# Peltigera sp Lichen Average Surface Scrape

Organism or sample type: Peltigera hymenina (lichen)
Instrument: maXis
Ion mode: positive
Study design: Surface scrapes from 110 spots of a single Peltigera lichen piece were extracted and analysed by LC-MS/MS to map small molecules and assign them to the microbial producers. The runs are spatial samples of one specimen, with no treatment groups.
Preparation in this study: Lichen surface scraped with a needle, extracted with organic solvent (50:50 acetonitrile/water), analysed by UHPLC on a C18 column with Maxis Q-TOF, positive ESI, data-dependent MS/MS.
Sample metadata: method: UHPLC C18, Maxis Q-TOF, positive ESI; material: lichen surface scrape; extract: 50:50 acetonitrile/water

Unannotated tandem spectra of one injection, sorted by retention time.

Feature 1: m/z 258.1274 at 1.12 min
[52.9852, 20], [120.0803, 17], [127.0847, 16], [133.0565, 17], [134.0387, 21], [147.9400, 17], [151.0378, 21], [152.0473, 27], [152.9907, 17], [155.0661, 30], [157.0843, 19], [159.0269, 18], [161.0975, 20], [166.9594, 17], [167.0005, 19], [167.0683, 100], [171.0648, 47], [172.0433, 18], [182.9752, 18], [187.1121, 17], [193.0844, 18], [203.8579, 21], [210.1174, 18], [231.1066, 18], [239.1433, 37], [244.1243, 18], [256.1113, 37], [258.1297, 76]

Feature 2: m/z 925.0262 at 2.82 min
[451.9688, 3], [565.9714, 3], [677.9717, 4], [789.9988, 9], [922.0089, 100], [923.0128, 18]

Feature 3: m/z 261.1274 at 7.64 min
[86.9383, 7], [178.8051, 7], [187.9930, 6], [203.2593, 7], [210.9843, 9], [211.9507, 5], [215.0161, 7], [218.9329, 6], [238.8841, 7], [241.9765, 9], [256.2941, 5], [257.3020, 7], [259.1008, 7], [259.1538, 5], [261.1290, 100]

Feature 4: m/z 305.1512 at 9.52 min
[50.9992, 5], [122.0340, 6], [137.0573, 13], [147.0437, 6], [167.0807, 6], [171.9994, 7], [176.0295, 7], [179.9113, 6], [182.0641, 8], [184.0356, 7], [207.1024, 5], [239.9096, 6], [241.1227, 7], [245.8932, 10], [245.9869, 5], [247.0525, 6], [248.8671, 7], [256.8775, 6], [263.8529, 5], [263.8968, 6], [264.9079, 6], [266.0267, 8], [276.2118, 6], [283.9058, 6], [286.9253, 5], [290.1133, 6], [305.1545, 100]

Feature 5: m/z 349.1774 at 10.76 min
[97.9958, 78], [102.0322, 82], [109.0612, 69], [127.0672, 87], [152.1068, 100], [159.0827, 83], [160.0129, 85], [193.1255, 70], [196.1662, 89], [219.0126, 65], [226.1060, 74], [227.9473, 69], [242.1160, 65], [249.1657, 70], [262.8615, 87], [280.8325, 82], [287.0368, 98], [287.9750, 65], [301.1876, 89], [310.2704, 80], [318.8694, 89], [319.1752, 87], [323.7321, 91], [325.9311, 85], [329.1730, 80], [329.3174, 91], [338.9951, 98]

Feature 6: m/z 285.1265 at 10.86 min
[55.9375, 16], [78.8868, 18], [95.0859, 14], [106.0854, 42], [125.0894, 12], [130.9805, 15], [142.8647, 14], [147.1838, 15], [171.8082, 14], [177.0186, 15], [182.8197, 13], [186.9467, 13], [195.9124, 13], [201.8827, 13], [203.8899, 18], [209.9998, 13], [211.0504, 15], [227.8751, 16], [240.9344, 14], [254.3067, 19], [256.0681, 16], [259.0130, 17], [260.8967, 16], [270.2821, 14], [270.7777, 14], [270.9710, 18], [283.1191, 93], [285.1296, 100]

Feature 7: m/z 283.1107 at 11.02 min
[55.9330, 7], [139.1095, 13], [140.1278, 5], [141.1782, 5], [166.8981, 5], [171.9863, 6], [184.8979, 8], [185.1413, 6], [191.0509, 7], [200.0908, 7], [204.1456, 8], [211.0573, 9], [212.0623, 7], [228.9188, 6], [230.1068, 7], [237.0635, 6], [237.1846, 5], [237.8793, 7], [243.0924, 7], [247.1714, 6], [247.2330, 6], [250.9659, 7], [260.8902, 6], [266.9137, 6], [281.0914, 6], [281.2026, 10], [281.2693, 6], [283.1136, 100]

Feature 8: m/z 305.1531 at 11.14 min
[184.0920, 4], [189.8560, 4], [197.9288, 5], [204.9853, 3], [208.8705, 5], [214.1239, 5], [219.0566, 5], [220.0327, 4], [228.9669, 4], [236.1633, 4], [240.8693, 4], [245.8963, 4], [247.1338, 4], [260.0710, 4], [263.8935, 5], [275.0387, 4], [281.9183, 4], [283.9124, 5], [286.1841, 5], [287.1141, 4], [295.2104, 3], [303.1178, 5], [305.1558, 100]

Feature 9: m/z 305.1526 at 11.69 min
[113.0524, 5], [134.0804, 6], [137.0573, 4], [172.8643, 4], [174.8799, 5], [179.8872, 4], [188.8946, 4], [190.8720, 5], [193.0256, 4], [201.1027, 4], [204.0374, 4], [221.1086, 5], [224.0215, 5], [237.8822, 4], [246.0616, 5], [254.1223, 4], [255.9181, 5], [256.2622, 4], [259.1345, 4], [262.8482, 5], [265.9292, 4], [267.2713, 4], [267.8899, 4], [271.0854, 4], [285.8810, 4], [285.9449, 4], [303.1420, 5], [305.1562, 100]

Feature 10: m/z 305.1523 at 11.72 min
[111.8914, 5], [134.1103, 5], [138.0596, 6], [144.9704, 7], [167.0959, 5], [215.2494, 6], [217.9589, 5], [224.0332, 6], [236.9007, 6], [243.1944, 7], [248.1640, 7], [256.2715, 5], [262.0194, 6], [268.2677, 7], [269.8315, 6], [273.0681, 6], [273.2622, 8], [274.8800, 6], [280.8685, 5], [287.2015, 7], [301.0004, 5], [303.1694, 6], [303.1937, 5], [303.3046, 6], [305.1547, 100]

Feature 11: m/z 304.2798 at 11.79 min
[53.8963, 5], [90.0520, 4], [112.8589, 5], [122.0782, 4], [132.9699, 5], [137.1285, 4], [157.8026, 6], [184.0333, 5], [191.0705, 4], [208.9860, 5], [227.9174, 4], [229.0396, 5], [230.8807, 4], [237.8705, 4], [242.0729, 5], [245.8000, 4], [246.8604, 5], [256.2643, 12], [256.9546, 5], [257.0567, 4], [257.2579, 4], [261.1060, 4], [263.9019, 7], [265.0606, 5], [268.2392, 4], [298.2727, 6], [300.2249, 4], [304.2824, 100]

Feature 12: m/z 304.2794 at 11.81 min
[116.9498, 3], [131.0124, 3], [156.0198, 4], [163.0255, 3], [172.8594, 3], [185.9005, 3], [189.0453, 3], [192.7992, 3], [196.9166, 3], [234.8837, 3], [237.8676, 3], [255.7529, 3], [256.2652, 12], [257.0208, 3], [257.2660, 3], [259.0131, 3], [259.0964, 3], [259.2053, 3], [260.9289, 3], [276.7449, 4], [277.1191, 4], [280.9091, 3], [281.9203, 6], [289.2024, 3], [292.7264, 3], [296.8407, 3], [300.1384, 3], [304.2832, 100]

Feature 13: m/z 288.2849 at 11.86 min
[110.1050, 18], [113.0610, 18], [178.1298, 20], [221.1710, 20], [221.9145, 25], [222.9089, 18], [237.0083, 17], [240.0053, 17], [251.2182, 20], [263.8594, 22], [266.0333, 26], [268.2095, 17], [268.2615, 100], [269.2405, 22], [269.2657, 18], [270.1492, 21], [270.2718, 21], [286.2672, 43], [286.2987, 26]

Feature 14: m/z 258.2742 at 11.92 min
[97.0640, 65], [126.0126, 65], [130.8962, 53], [131.8360, 65], [151.0676, 57], [158.9596, 75], [180.9005, 57], [195.1970, 60], [195.9067, 56], [200.9222, 56], [207.8851, 100], [220.8869, 74], [233.8323, 100], [256.2559, 57]

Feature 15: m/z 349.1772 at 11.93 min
[91.0537, 11], [156.9034, 6], [199.1683, 9], [232.8623, 8], [236.9070, 6], [241.2060, 7], [245.9711, 6], [250.1720, 16], [251.1707, 8], [287.1511, 8], [291.0157, 8], [317.2114, 8], [319.0539, 7], [324.8607, 7], [347.0564, 6], [349.1789, 100]

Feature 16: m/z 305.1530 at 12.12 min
[88.0030, 3], [101.0573, 2], [134.0574, 2], [136.0398, 2], [137.0536, 2], [141.1238, 2], [145.8441, 2], [150.0500, 5], [151.0607, 2], [152.0694, 2], [164.0841, 2], [166.0839, 2], [185.8975, 2], [209.1553, 2], [230.0523, 2], [234.1001, 2], [243.9215, 2], [246.1553, 2], [246.8960, 2], [249.9514, 2], [264.8560, 2], [265.1184, 2], [287.1848, 2], [297.3652, 2], [300.3484, 2], [303.1322, 24], [303.2805, 2], [305.1560, 100]

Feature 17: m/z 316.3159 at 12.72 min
[128.9183, 72], [177.0824, 58], [239.1215, 60], [253.9960, 54], [254.2848, 73], [254.8691, 57], [273.1509, 100], [273.8885, 54], [273.9116, 61], [274.1497, 55], [291.1590, 54], [296.2945, 73], [297.2910, 51], [298.3209, 76], [299.3118, 52], [299.8354, 60], [300.0463, 60], [313.8041, 55], [314.1039, 55]

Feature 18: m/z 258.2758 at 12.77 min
[71.9319, 23], [134.0091, 19], [154.9452, 14], [156.8889, 17], [164.8475, 14], [182.7847, 19], [198.0522, 17], [207.8737, 18], [208.0832, 16], [214.1474, 16], [235.8669, 16], [239.1520, 19], [240.2675, 14], [256.3006, 100]

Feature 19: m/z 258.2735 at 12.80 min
[65.0393, 16], [94.9831, 18], [97.0955, 14], [100.9376, 14], [134.1660, 12], [164.0488, 13], [167.9182, 11], [197.1348, 13], [215.8930, 13], [217.1666, 13], [221.1417, 12], [225.8788, 12], [234.9327, 13], [239.1536, 13], [240.1537, 12], [245.1109, 19], [253.9199, 11], [255.1710, 12], [256.2627, 11], [256.2987, 100]

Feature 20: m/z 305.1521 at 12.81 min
[80.8702, 19], [87.0850, 15], [116.8788, 17], [121.0730, 18], [158.0076, 16], [190.8723, 17], [191.1033, 20], [207.0080, 17], [208.9743, 17], [237.8795, 19], [244.9456, 16], [245.0788, 100], [246.0768, 24], [246.8838, 16], [257.9756, 24], [262.8518, 16], [263.8960, 34], [266.1698, 22], [269.8419, 19], [277.7126, 26], [281.9155, 18], [281.9710, 18], [282.1515, 23], [287.1009, 18], [287.1953, 17], [288.0966, 22], [294.2915, 20], [303.2948, 17]

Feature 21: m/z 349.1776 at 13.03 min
[95.9261, 9], [130.9257, 8], [137.1352, 7], [145.1000, 7], [168.1087, 10], [185.0112, 10], [191.1361, 9], [217.1577, 9], [242.9681, 7], [261.0637, 7], [268.8943, 7], [317.8357, 7], [320.7021, 10], [326.8781, 5], [330.2206, 7], [331.0204, 7], [332.1004, 7], [347.2411, 6], [349.1812, 100]

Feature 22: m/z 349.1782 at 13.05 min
[85.9077, 4], [195.9931, 6], [236.1358, 5], [258.0336, 5], [265.9813, 4], [267.9161, 6], [272.0367, 5], [275.8878, 5], [277.0461, 4], [281.9240, 6], [281.9507, 5], [290.9886, 4], [295.1694, 4], [301.1528, 6], [305.0719, 5], [307.8872, 4], [328.3283, 4], [347.3458, 4], [347.3978, 5], [349.1830, 100]

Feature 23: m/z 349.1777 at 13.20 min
[128.1487, 6], [207.1026, 7], [225.9983, 6], [239.8235, 6], [242.9219, 5], [285.8747, 6], [288.9114, 5], [309.2056, 6], [317.8893, 8], [329.0431, 6], [330.2283, 6], [331.2635, 6], [332.0320, 8], [334.3207, 9], [342.6512, 7], [346.3605, 5], [347.1419, 5], [347.3276, 7], [349.1815, 100]

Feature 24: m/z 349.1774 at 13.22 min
[102.9630, 8], [150.1125, 6], [152.1138, 5], [163.1040, 5], [197.0001, 5], [201.0236, 8], [202.8734, 7], [222.0448, 6], [243.9027, 6], [251.9535, 6], [254.9033, 5], [259.0607, 5], [263.1516, 6], [269.0443, 7], [287.0734, 7], [289.0936, 5], [295.1829, 8], [297.1764, 6], [301.1940, 8], [305.2047, 5], [306.2756, 6], [308.8901, 7], [311.1083, 6], [312.2187, 7], [325.8514, 5], [347.0560, 5], [347.3121, 5], [349.1804, 100]

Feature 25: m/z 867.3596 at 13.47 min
[187.8756, 4], [202.9897, 4], [215.2087, 4], [224.1705, 4], [266.1369, 3], [293.0053, 4], [308.9637, 3], [335.0047, 4], [365.4474, 4], [371.1655, 4], [376.1285, 4], [383.7049, 3], [400.7960, 5], [408.9779, 4], [424.5064, 4], [437.1926, 6], [439.2056, 6], [453.1670, 100], [454.1680, 35], [455.1652, 10], [456.1624, 4], [458.3682, 4], [489.2495, 4], [608.2644, 4], [655.6688, 5], [801.2297, 4], [804.6870, 4], [833.7676, 4]

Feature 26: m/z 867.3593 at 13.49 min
[166.1353, 3], [185.8569, 4], [232.9141, 3], [284.1943, 3], [293.1759, 3], [305.6806, 3], [408.1534, 3], [415.9468, 3], [419.8651, 3], [433.6675, 4], [453.1653, 100], [453.9221, 4], [454.1694, 45], [455.1651, 26], [456.1612, 4], [456.3079, 3], [457.1763, 5]

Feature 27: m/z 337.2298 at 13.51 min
[74.9456, 5], [107.0843, 5], [122.0627, 4], [123.8725, 4], [127.0291, 4], [127.8875, 5], [133.1075, 4], [136.0816, 5], [139.0697, 4], [153.1296, 4], [153.8028, 6], [162.0764, 4], [177.0611, 4], [209.1527, 4], [215.1973, 4], [224.2334, 5], [239.1619, 12], [248.0110, 4], [254.0941, 4], [263.9502, 4], [272.7136, 5], [284.7585, 4], [299.0843, 8], [299.2047, 4], [319.2215, 4], [333.8842, 4], [335.2133, 7], [337.2339, 100]

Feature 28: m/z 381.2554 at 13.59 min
[91.9372, 8], [121.0948, 8], [170.9179, 9], [171.0621, 15], [173.0900, 7], [176.0877, 9], [230.0676, 9], [244.0212, 8], [262.8614, 9], [267.0114, 8], [280.1090, 10], [290.1135, 9], [302.2661, 9], [307.1300, 8], [322.1332, 9], [326.8083, 12], [337.8563, 8], [341.2193, 10], [361.3766, 8], [379.0644, 9], [381.2577, 100]

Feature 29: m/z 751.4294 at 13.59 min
[106.8834, 5], [119.1099, 5], [127.0334, 5], [159.0801, 4], [202.9530, 5], [262.8259, 4], [267.0992, 4], [293.2176, 5], [325.1588, 4], [329.8485, 4], [336.1901, 7], [337.1213, 5], [337.2339, 100], [338.2329, 24], [339.2482, 5], [344.0155, 4], [414.4059, 4], [426.7940, 4], [437.1857, 31], [438.1940, 6], [439.1852, 5], [440.1932, 5], [443.2614, 5], [453.1635, 4], [483.0448, 4], [652.2695, 4], [714.9229, 4]

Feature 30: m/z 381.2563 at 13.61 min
[122.9351, 5], [157.0882, 5], [170.0344, 6], [171.0600, 15], [172.0491, 6], [173.0759, 5], [186.7808, 6], [195.0026, 5], [195.0776, 5], [267.0798, 6], [272.8353, 5], [277.0761, 5], [282.8340, 8], [294.1209, 5], [307.2000, 5], [320.0577, 6], [328.8481, 5], [334.2953, 6], [352.2151, 7], [361.1877, 5], [361.2520, 6], [370.6563, 5], [374.0129, 5], [379.2087, 5], [379.2467, 5], [381.2616, 100]

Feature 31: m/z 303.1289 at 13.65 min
[49.9781, 4], [89.8724, 4], [122.0350, 7], [122.0575, 5], [123.0771, 5], [126.0571, 4], [134.0596, 4], [135.0547, 5], [136.0387, 7], [150.0537, 17], [151.0611, 10], [152.0724, 6], [152.9471, 4], [168.7906, 5], [170.8708, 4], [183.0697, 6], [188.1457, 4], [188.8534, 4], [211.9739, 4], [236.0285, 4], [239.0223, 4], [242.1620, 4], [244.2602, 4], [245.0697, 4], [248.9108, 4], [252.0008, 4], [266.2472, 4], [303.1327, 100]

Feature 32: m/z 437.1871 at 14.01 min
[122.0626, 7], [156.0968, 7], [185.1304, 6], [196.1173, 6], [225.1520, 5], [229.1928, 7], [239.1843, 5], [263.2002, 6], [267.1348, 6], [267.1804, 6], [281.8905, 6], [295.1010, 6], [297.1663, 6], [301.2840, 7], [330.0146, 6], [340.1905, 8], [352.1362, 7], [358.8534, 6], [361.8457, 6], [372.6780, 5], [384.3291, 6], [400.2072, 12], [404.9629, 6], [409.8076, 8], [411.8332, 5], [421.2568, 6], [435.3450, 6], [437.1888, 100]

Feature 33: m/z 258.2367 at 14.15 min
[97.0640, 38], [132.0762, 44], [140.1515, 38], [150.0225, 36], [154.1089, 44], [172.1170, 41], [207.8708, 46], [214.9200, 40], [215.9220, 37], [240.2294, 100], [256.2624, 38]

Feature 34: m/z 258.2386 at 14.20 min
[113.0842, 18], [115.1103, 24], [130.9190, 17], [132.9077, 26], [133.0753, 19], [140.8545, 21], [141.8412, 17], [158.9220, 23], [174.0992, 21], [175.9820, 22], [207.8650, 17], [209.9737, 19], [225.8874, 25], [240.2318, 52], [241.2278, 32], [256.1636, 19], [258.2417, 100]

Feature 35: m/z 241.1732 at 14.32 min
[97.0992, 5], [108.9613, 4], [112.1063, 4], [157.0406, 5], [183.1022, 4], [183.8193, 4], [198.9999, 5], [204.0062, 5], [205.1991, 5], [210.8339, 5], [218.9270, 6], [226.9804, 7], [237.0756, 6], [239.1439, 3], [239.1763, 8], [241.1758, 100]

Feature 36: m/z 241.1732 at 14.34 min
[105.0722, 6], [119.0817, 6], [125.1295, 5], [126.9573, 6], [133.0835, 14], [133.1006, 7], [138.8726, 7], [143.9731, 6], [162.9391, 6], [168.8323, 6], [173.0819, 8], [192.9899, 6], [196.1159, 6], [198.1391, 6], [200.8095, 7], [201.9506, 6], [210.1181, 7], [216.1472, 9], [223.2126, 7], [239.1550, 9], [241.1757, 100]

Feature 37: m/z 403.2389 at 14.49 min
[111.0699, 6], [149.1389, 7], [151.0408, 6], [173.0785, 7], [207.1627, 9], [207.8508, 8], [214.9200, 7], [237.9593, 6], [265.1512, 9], [283.2592, 7], [284.2482, 7], [290.1543, 8], [303.1540, 5], [314.9048, 7], [323.2882, 11], [334.1460, 8], [383.2378, 8], [400.3066, 8], [403.2422, 100]

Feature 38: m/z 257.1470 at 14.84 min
[46.9947, 7], [61.0510, 7], [89.8821, 7], [97.0955, 9], [113.0547, 7], [119.0644, 10], [123.8482, 8], [125.0895, 7], [129.8736, 8], [135.0041, 8], [138.0623, 9], [139.9867, 7], [152.8441, 8], [184.1733, 9], [191.1832, 7], [195.2000, 7], [205.0056, 7], [208.7673, 7], [217.8626, 7], [224.1202, 8], [231.9326, 7], [232.0949, 7], [239.1522, 7], [241.2559, 8], [254.9389, 7], [255.1518, 7], [255.1882, 9], [257.1494, 100]

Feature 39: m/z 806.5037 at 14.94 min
[217.0263, 6], [218.9599, 7], [226.9510, 6], [278.8651, 6], [289.2942, 7], [317.2052, 7], [318.2458, 6], [330.9308, 6], [354.0369, 7], [365.8367, 7], [411.7277, 7], [417.8455, 6], [422.2020, 6], [446.9743, 6], [463.7629, 7], [500.7641, 7], [537.3013, 8], [593.3720, 6], [762.1681, 6], [778.5133, 5], [803.1467, 6], [804.3901, 6], [804.4634, 6], [804.5696, 4], [806.5138, 100]

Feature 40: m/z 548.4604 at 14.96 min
[173.0791, 9], [203.1435, 19], [219.1707, 30], [237.9567, 9], [253.8757, 9], [270.2812, 28], [271.2993, 8], [283.1894, 8], [289.1860, 8], [322.7415, 8], [357.2726, 9], [358.7526, 10], [366.3205, 13], [378.3409, 9], [414.7472, 11], [416.1833, 10], [424.9754, 8], [451.8140, 10], [483.4047, 9], [499.8517, 9], [505.8233, 9], [505.8860, 8], [507.3845, 8], [510.4265, 9], [546.1728, 8], [546.2891, 12], [546.8009, 10], [548.4633, 100]

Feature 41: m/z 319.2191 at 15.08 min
[117.0489, 7], [165.0880, 9], [169.1170, 9], [182.2310, 6], [201.9281, 7], [208.9370, 8], [219.1217, 8], [233.2274, 6], [237.1496, 8], [245.0454, 7], [253.9103, 7], [258.2003, 7], [258.9268, 7], [272.2045, 6], [275.8849, 7], [277.0961, 8], [285.9489, 8], [290.6802, 8], [296.0836, 7], [299.2393, 9], [301.2115, 44], [302.2181, 14], [303.1321, 8], [308.2615, 6], [314.3754, 9], [317.1540, 12], [317.3175, 8], [319.2233, 100]

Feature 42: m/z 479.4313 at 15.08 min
[121.0971, 6], [127.1526, 6], [141.9694, 7], [153.0484, 6], [185.0007, 6], [185.1388, 6], [223.0726, 6], [236.2340, 6], [259.1734, 5], [315.8311, 7], [320.8631, 5], [321.3223, 9], [374.8565, 5], [379.3167, 6], [391.2081, 5], [421.3591, 11], [422.3643, 11], [423.3826, 7], [441.2820, 5], [461.3611, 6], [461.4256, 52], [462.4344, 25], [463.4144, 6], [474.1541, 6], [476.3670, 7], [477.1948, 10], [477.4222, 5], [479.4378, 100]

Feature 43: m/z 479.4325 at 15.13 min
[93.1128, 5], [125.1095, 4], [146.0993, 5], [149.0952, 4], [185.0603, 4], [226.1420, 5], [249.7600, 4], [251.0482, 4], [283.2493, 5], [293.2444, 4], [319.3034, 6], [321.3256, 10], [337.1283, 5], [367.1128, 5], [387.1951, 4], [394.7986, 4], [413.0258, 4], [413.2847, 6], [421.3603, 7], [435.3170, 4], [437.1358, 4], [445.9015, 4], [453.2402, 5], [461.4245, 25], [462.4272, 10], [465.7448, 5], [477.2656, 5], [479.4375, 100]

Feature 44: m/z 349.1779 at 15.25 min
[101.0175, 71], [120.9789, 71], [123.8858, 75], [129.9916, 64], [157.8300, 68], [192.9762, 68], [205.1566, 79], [225.2330, 64], [230.8261, 68], [247.0653, 62], [252.0677, 68], [265.1350, 70], [269.0546, 68], [279.2245, 64], [283.2023, 73], [284.2282, 62], [287.0538, 59], [288.7694, 73], [293.2205, 81], [293.7592, 76], [309.2056, 67], [311.1211, 100], [311.2354, 76], [325.9599, 83], [332.0139, 65], [333.2699, 60], [347.2377, 78], [347.3091, 67]

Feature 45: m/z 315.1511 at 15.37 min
[46.9087, 8], [158.9871, 6], [171.0037, 13], [178.9755, 8], [183.1696, 6], [189.0150, 8], [198.9718, 8], [245.2382, 6], [246.9680, 6], [257.1424, 8], [281.1925, 7], [294.1718, 11], [297.1869, 7], [307.7929, 7], [309.9056, 6], [312.1240, 7], [313.1702, 15], [313.2115, 9], [315.1530, 100]

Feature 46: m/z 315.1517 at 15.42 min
[114.9888, 4], [119.0297, 5], [133.9632, 5], [143.0672, 5], [161.0191, 4], [171.0002, 17], [172.0023, 5], [184.9169, 6], [189.0126, 7], [191.9353, 4], [208.2155, 5], [209.1845, 4], [239.2230, 5], [247.1781, 4], [272.1586, 5], [273.8226, 4], [273.9214, 5], [281.1563, 5], [281.2464, 4], [285.1350, 5], [291.0468, 5], [294.8281, 5], [297.2149, 4], [303.8152, 4], [310.1375, 5], [311.1372, 5], [313.2313, 5], [315.1558, 100]

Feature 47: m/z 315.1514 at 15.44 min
[78.9646, 6], [121.1059, 6], [141.0697, 7], [144.9948, 7], [165.0547, 5], [171.0058, 13], [175.1068, 7], [179.1037, 6], [188.1162, 7], [189.0154, 5], [190.0143, 6], [201.1765, 6], [215.0895, 5], [220.9020, 6], [230.9291, 8], [231.9313, 7], [254.9453, 7], [257.1269, 5], [267.1743, 5], [274.0763, 7], [285.9388, 6], [306.3391, 5], [307.2211, 6], [313.0042, 6], [313.1083, 8], [313.1697, 7], [313.2261, 4], [315.1552, 100]

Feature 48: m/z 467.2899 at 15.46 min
[164.0843, 40], [173.0818, 43], [181.9944, 42], [188.1023, 56], [189.1629, 44], [201.1170, 53], [203.1090, 52], [216.9233, 48], [244.1362, 47], [247.1683, 42], [308.1563, 50], [315.1448, 59], [329.8448, 43], [336.7559, 48], [337.1468, 41], [338.0684, 71], [351.6846, 43], [367.2191, 48], [377.8137, 47], [383.1908, 40], [406.0412, 45], [414.3369, 46], [440.3580, 47], [450.3460, 56], [458.1512, 39], [464.4523, 43], [465.2908, 100], [465.4222, 70]

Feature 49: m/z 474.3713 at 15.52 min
[134.9948, 9], [147.9914, 9], [151.0750, 9], [155.1236, 10], [158.9596, 8], [163.1449, 7], [210.9382, 7], [236.0870, 10], [236.1494, 48], [237.1416, 9], [251.2372, 9], [296.8578, 9], [305.2215, 9], [389.9686, 11], [393.3008, 8], [401.2588, 9], [404.2585, 10], [405.1234, 8], [412.3381, 9], [418.3250, 8], [427.3164, 9], [431.8748, 9], [441.7333, 11], [445.0399, 8], [456.3640, 9], [457.3550, 8], [459.3535, 11], [474.3775, 100]

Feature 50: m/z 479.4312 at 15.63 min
[117.0899, 2], [136.8513, 3], [170.0735, 3], [171.0352, 3], [225.1449, 5], [231.8950, 3], [251.1429, 3], [267.2524, 3], [288.7865, 3], [318.2303, 3], [319.9120, 3], [321.3250, 11], [374.6562, 2], [397.2624, 3], [421.3564, 7], [422.3616, 5], [423.3530, 4], [425.6646, 2], [451.6655, 3], [460.0411, 2], [461.4278, 15], [462.4324, 14], [463.0300, 2], [463.4229, 4], [476.8147, 2], [477.4217, 4], [477.7800, 2], [479.4382, 100]

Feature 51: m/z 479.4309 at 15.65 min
[124.8468, 5], [154.9749, 4], [165.0801, 5], [167.0627, 4], [171.2094, 5], [172.1221, 5], [173.0765, 5], [185.0953, 5], [201.1649, 5], [202.1768, 4], [225.1432, 8], [228.1756, 6], [235.1398, 4], [238.9150, 5], [261.1089, 5], [321.3260, 21], [374.3322, 4], [418.0034, 5], [421.3451, 10], [421.3568, 9], [422.3551, 7], [441.4027, 5], [461.3007, 4], [461.4266, 29], [462.4331, 10], [476.2839, 5], [477.2791, 4], [479.4378, 100]
